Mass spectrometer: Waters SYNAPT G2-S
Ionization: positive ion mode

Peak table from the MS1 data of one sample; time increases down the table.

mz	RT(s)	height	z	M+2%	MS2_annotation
535.218	535	2.1e3	-	-
787.198	535	1.7e3	-	-
137.132	535	1.1e3	-	-
960.204	537	2.4e3	1	-
922.300	537	1.3e3	-	-
212.200	539	2.7e3	-	-
963.202	539	1.0e3	-	-
966.215	541	2.0e3	-	-
982.181	546	7.9e2	-	-
842.287	554	1.5e4	1	-
864.270	554	3.3e3	-	-
967.220	554	1.1e3	-	-
688.151	558	1.9e3	-	-
609.320	560	6.8e2	-	-
399.214	562	4.9e2	-	-
341.092	569	4.1e2	-	-
950.285	573	2.5e3	-	-
475.645	573	2.4e3	2	-
843.302	576	7.5e2	-	-
415.258	576	4.0e2	-	-
385.236	576	1.2e3	-	-
688.156	577	9.1e2	-	-
623.336	580	4.7e2	-	-
140.001	580	4.4e2	-	-
345.273	583	1.7e3	-	-
111.091	584	3.8e2	-	-
367.255	585	1.6e3	-	-
226.216	585	8.6e2	-	-
383.221	585	5.9e2	-	-
250.176	585	4.4e2	-	-
950.285	587	1.4e3	1	-
513.237	589	1.8e5	1	7
535.218	589	6.7e4	1	7
415.260	589	3.3e4	1	-
551.189	589	7.7e3	1	13
261.126	589	4.6e3	-	-
557.200	589	4.2e3	1	-
571.291	589	1.9e3	-	-
922.261	589	1.2e3	-	-
1069.431	589	1.0e3	-	-
437.243	589	8.1e2	-	-
240.231	591	3.2e4	1	-	C15H30NO+
343.294	591	1.1e4	1	-
359.102	591	4.8e3	-	-
573.172	591	9.9e2	-	-
365.276	593	1.3e4	1	-	C19H38N2O3 [M+Na]+
381.250	593	4.1e3	1	-
417.268	595	7.3e2	-	-
301.283	598	4.4e3	-	-
462.136	600	5.0e2	-	-
495.226	602	1.1e5	1	7	C21H40N2O7PS+
517.208	602	4.1e4	1	6
341.091	602	2.9e4	1	4
553.279	602	5.9e3	1	-
323.081	602	4.9e3	1	-
533.180	602	4.4e3	1	28
264.062	602	4.0e3	-	-
539.189	602	2.7e3	1	-
1055.388	602	1.7e3	-	-
1071.360	602	1.1e3	-	-
243.114	602	1.0e3	-	-
192.041	604	1.3e3	-	-
555.158	604	1.1e3	1	-
537.212	604	6.4e2	-	-
537.227	611	5.0e2	-	-
519.201	613	5.8e2	-	-
303.209	615	1.8e4	1	-
226.179	615	3.6e3	-	-
325.191	615	3.4e3	1	-
978.314	615	1.4e3	1	-
489.661	615	1.3e3	2	-
149.074	615	8.8e2	-	-
498.232	615	5.6e2	-	-
769.128	615	4.3e2	-	-
341.164	619	4.4e2	-	-
502.668	626	2.4e3	-	-
1004.329	626	2.2e3	1	-
629.536	626	1.4e3	-	-
1005.328	626	9.1e2	-	-
812.530	628	5.4e2	-	-
652.540	632	5.9e2	-	-
527.668	637	9.4e2	-	-
1054.346	638	1.6e3	1	-
527.675	638	1.1e3	2	-
541.267	638	9.5e2	-	-
194.117	638	4.3e2	-	-
507.999	639	6.6e2	-	-
383.267	639	5.0e2	-	-
311.124	639	4.2e2	-	-
503.170	640	9.2e2	-	-
517.692	640	7.4e2	-	-
515.676	642	3.1e3	2	-
1030.346	642	2.8e3	1	18	C39H67N7O17P3S+
1052.322	642	4.7e2	-	-
268.262	644	1.0e4	1	-
393.306	644	6.4e3	1	-
371.325	644	5.5e3	1	-
409.280	644	3.3e3	1	-
373.303	644	4.7e2	-	-
385.064	649	6.1e2	-	-
684.496	651	3.8e2	-	-
329.315	653	2.3e3	1	-
667.522	653	1.0e3	-	-
288.251	653	7.6e2	-	-
341.306	654	5.6e2	-	-
684.504	654	4.9e2	-	-
668.529	657	4.7e2	-	-
111.092	657	3.9e2	-	-
244.225	662	7.0e2	-	-
383.219	662	4.5e2	-	-
1006.344	664	2.7e3	1	-	C37H67N7O17P3S+
415.261	664	8.0e2	-	-
925.514	664	7.1e2	-	-
229.085	666	4.6e3	-	-
503.676	666	2.8e3	2	-
455.252	666	2.4e3	-	-
683.497	666	1.0e3	-	-
151.038	666	6.3e2	-	-
305.205	666	5.9e2	-	-
491.321	666	5.2e2	-	-
668.523	666	4.9e2	-	-
1028.325	666	4.4e2	-	-
343.227	668	3.9e2	-	-
911.552	670	7.3e2	-	-
354.282	673	6.9e2	-	-
685.499	673	3.8e2	-	-
654.549	679	4.9e2	-	-
381.254	681	4.6e2	-	-
228.267	683	4.2e2	-	-
304.212	688	9.1e2	-	-
279.230	688	7.0e2	-	-
329.250	688	6.9e2	-	-
456.256	688	5.4e2	-	-
415.150	688	3.9e2	-	-
329.248	690	7.0e2	-	-
327.076	690	4.0e2	-	-
858.524	692	1.0e3	-	-
385.063	692	6.6e2	-	-
835.518	692	4.9e2	-	-
304.214	692	4.7e2	-	-
491.327	692	4.2e2	-	-
667.529	692	4.0e2	-	-
1022.363	694	7.5e2	1	-
411.302	694	5.5e2	-	-
510.684	697	4.2e3	2	-
319.282	697	1.1e3	-	-
479.272	699	1.7e3	-	-
459.177	699	1.3e3	-	-
341.264	699	1.2e3	-	-
230.088	699	5.9e2	-	-
151.096	699	5.9e2	-	-
1042.343	699	5.0e2	1	-
515.345	699	4.0e2	-	-
304.298	701	5.3e2	-	-
569.302	701	4.6e2	-	-
109.101	701	4.1e2	-	-
1020.361	703	4.1e3	1	-
887.556	703	1.9e3	-	-
443.202	703	6.2e2	-	-
385.291	705	2.5e3	-	-
363.309	705	2.4e3	1	-
523.299	705	2.3e3	1	-
399.356	705	1.2e3	-	-
503.202	705	7.4e2	-	-
595.312	705	7.2e2	-	-
401.263	705	6.3e2	-	-
627.484	705	3.8e2	-	-
296.293	707	1.3e3	-	-
487.228	707	7.6e2	-	-
385.068	707	6.1e2	-	-
667.522	707	4.1e2	-	-
567.325	710	1.6e3	1	-
424.361	710	1.1e3	-	-
445.289	710	4.7e2	-	-
429.316	712	2.0e3	-	-
468.386	712	1.7e3	1	-
407.335	712	1.5e3	1	-
473.342	712	1.3e3	1	-
936.565	712	8.2e2	1	-
932.523	712	6.7e2	-	-
489.314	712	4.2e2	-	-
947.501	712	3.9e2	-	-
849.508	714	6.2e2	-	-
459.305	714	5.6e2	-	-
325.210	714	5.3e2	-	-
885.532	714	5.2e2	-	-
926.512	716	1.9e3	1	-
892.536	716	1.1e3	1	-
512.414	716	1.1e3	-	-
848.508	716	1.1e3	1	-
912.545	716	6.5e2	-	-
565.307	716	5.4e2	-	-
512.186	716	4.4e2	-	-
804.485	718	9.4e2	1	-
556.432	718	6.2e2	-	-
105.033	718	4.6e2	-	-
761.466	718	4.5e2	-	-
874.490	718	4.3e2	-	-
556.441	720	7.7e2	-	-
600.463	720	7.2e2	-	-
577.305	720	6.7e2	-	-
599.283	720	6.0e2	-	-
365.132	720	5.0e2	-	-
399.248	724	2.9e3	1	-
335.124	724	1.4e3	-	-
622.333	724	8.0e2	-	-
383.331	724	5.0e2	-	-
628.488	724	4.7e2	-	-
261.127	724	4.4e2	-	-
947.490	724	4.2e2	-	-
627.495	726	9.1e2	-	-
425.368	726	6.5e2	-	-
936.545	726	4.0e2	-	-
627.320	726	3.8e2	-	-
322.308	728	6.0e2	-	-
383.325	728	5.2e2	-	-
517.692	730	3.7e3	2	-
643.311	730	1.1e3	-	-
1034.376	732	4.9e3	1	-
1021.370	732	6.2e2	-	-
933.529	732	6.2e2	-	-
850.508	732	5.8e2	-	-
874.495	734	6.7e2	-	-
523.352	734	4.5e2	-	-
947.499	734	4.4e2	-	-
425.316	734	4.2e2	-	-
297.296	734	3.8e2	-	-
625.302	737	1.1e3	1	-
595.311	737	6.6e2	-	-
417.334	737	6.1e2	-	-
628.698	737	5.3e2	-	-
468.390	737	5.1e2	-	-
645.324	737	4.1e2	-	-
625.298	739	1.1e3	1	-
149.023	739	1.1e3	-	-
413.288	739	7.5e2	1	-
1036.368	739	4.7e2	-	-
913.565	739	4.0e2	-	-
443.333	741	6.0e2	-	-
1020.374	741	4.0e2	-	-
871.562	741	3.9e2	-	-
875.491	741	3.9e2	-	-
587.500	741	3.9e2	-	-
661.377	741	3.8e2	-	-
713.505	743	7.1e2	-	-
599.288	743	5.8e2	-	-
628.885	743	5.1e2	-	-
661.369	743	4.9e2	-	-
625.361	743	4.9e2	-	-
615.529	745	7.4e2	1	-
840.552	745	5.3e2	-	-
628.321	745	5.2e2	-	-
428.036	745	4.7e2	-	-
327.234	745	4.3e2	-	-
628.028	745	4.0e2	-	-
282.277	745	3.8e2	-	-
621.331	748	1.9e3	-	-
628.295	748	4.1e2	-	-
644.314	748	3.9e2	-	-
332.329	750	4.1e3	1	-
343.294	750	1.2e3	-	-
597.486	750	7.0e2	-	-
614.519	750	5.4e2	-	-
628.758	750	5.3e2	-	-
797.525	750	3.9e2	-	-
869.555	752	9.1e2	-	-
628.913	752	5.6e2	-	-
934.550	752	5.3e2	-	-
905.586	752	4.9e2	-	-
629.499	752	4.8e2	-	-
524.364	752	4.6e2	-	-
425.371	752	3.8e2	-	-
565.310	754	1.6e3	1	-
499.352	754	8.7e2	1	-
628.879	754	8.3e2	-	-
772.517	754	5.9e2	-	-
854.575	754	5.0e2	-	-
762.525	754	4.9e2	-	-
874.503	754	4.7e2	-	-
415.317	754	4.1e2	-	-
597.330	756	3.0e3	1	-
859.523	756	1.4e3	-	-
402.357	756	1.0e3	-	-
619.310	756	1.0e3	-	-
628.835	756	1.0e3	-	-
932.532	756	5.4e2	-	-
890.568	756	5.3e2	-	-
628.086	756	4.7e2	-	-
678.474	756	4.1e2	-	-
837.542	758	1.2e4	-	-
603.321	758	1.4e3	1	-
427.304	758	8.1e2	-	-
627.472	758	8.0e2	-	-
606.539	758	5.6e2	-	-
851.490	758	4.8e2	-	-
628.312	758	4.5e2	-	-
350.253	758	4.4e2	-	-
344.296	758	4.1e2	-	-
272.259	758	4.0e2	-	-
507.305	762	9.4e2	-	-
628.708	762	7.3e2	-	-
913.553	762	5.6e2	-	-
812.495	762	4.8e2	-	-
314.274	762	4.7e2	-	-
831.582	762	3.9e2	-	-
342.306	764	3.8e3	-	-
602.518	764	2.7e3	-	-
611.537	764	1.2e3	1	-
646.544	764	1.0e3	-	-
283.262	764	8.5e2	-	-
696.572	764	7.3e2	1	-
629.481	764	7.2e2	1	-
626.519	764	7.2e2	-	-
628.444	764	6.7e2	3	-
714.512	764	5.7e2	-	-
628.121	764	5.5e2	-	-
628.357	764	5.0e2	-	-
600.503	764	4.9e2	-	-
605.539	766	2.8e3	1	-
869.548	766	2.0e3	-	-
631.549	766	1.0e3	-	-
287.235	766	6.9e2	-	-
871.734	766	5.9e2	-	-
563.500	766	5.6e2	-	-
502.372	766	5.2e2	-	-
629.009	766	5.0e2	2	-
687.493	766	4.8e2	-	-
901.508	766	4.7e2	-	-
811.533	766	4.7e2	-	-
508.302	766	4.6e2	-	-
771.497	766	4.4e2	-	-
285.333	768	2.2e3	-	-
628.570	768	1.4e3	1	-
391.339	768	1.1e3	-	-
551.329	768	1.1e3	-	-
413.321	768	7.2e2	-	-
627.922	768	5.3e2	2	-
698.584	768	4.0e2	-	-
337.272	768	3.8e2	-	-
836.538	770	2.6e4	-	-	PS 40:6, C46H78NO10P [M+H]+
575.500	770	3.0e3	-	-
579.319	770	2.4e3	1	-
601.301	770	1.1e3	-	-
637.370	770	1.0e3	-	-
628.003	770	5.5e2	3	-
629.677	770	4.5e2	-	-
647.546	770	4.5e2	-	-
627.408	770	4.0e2	-	-
269.225	772	2.7e3	-	-
645.541	772	2.4e3	-	-
583.321	772	2.2e3	-	-
551.499	772	1.8e3	-	-
789.542	772	1.6e3	1	-
886.540	772	9.7e2	-	-
595.355	772	8.7e2	-	-
343.309	772	6.2e2	-	-
629.394	772	5.6e2	-	-
395.313	772	5.5e2	-	-
325.214	772	5.3e2	-	-
187.144	772	5.0e2	-	-
794.678	772	3.8e2	-	-
341.303	775	1.6e4	-	-
627.488	775	1.8e3	-	-
324.325	775	1.3e3	-	-
613.516	775	1.1e3	1	-
427.388	775	1.1e3	-	-
435.365	775	8.6e2	-	-
280.094	775	5.7e2	-	-
600.496	775	4.6e2	-	-
345.271	775	4.4e2	-	-
616.497	775	4.1e2	-	-
628.752	775	3.8e2	-	-
628.535	777	3.5e5	-	-
627.636	777	1.8e4	1	-
653.544	777	1.0e4	1	-
339.288	777	1.8e3	-	-
343.261	777	8.6e2	-	-
627.876	777	5.6e2	-	-
768.655	777	5.4e2	-	-
372.346	777	5.2e2	-	-
428.391	777	5.2e2	-	-
607.350	777	5.2e2	-	-
399.322	777	5.0e2	-	-
551.336	777	4.5e2	-	-
740.635	777	4.5e2	-	-
630.616	777	4.2e2	-	-
628.281	777	3.8e2	-	-
651.531	779	2.8e4	1	-
601.515	779	6.5e3	-	-
467.370	779	1.4e3	-	-
859.530	779	9.6e2	-	-
270.229	779	9.2e2	-	-
870.551	779	8.8e2	1	-
627.460	779	8.8e2	-	-
465.353	779	7.8e2	-	-
496.415	779	5.3e2	-	-
604.600	779	5.3e2	-	-
908.537	779	5.2e2	-	-
761.585	779	5.1e2	-	-
628.299	779	4.4e2	-	-
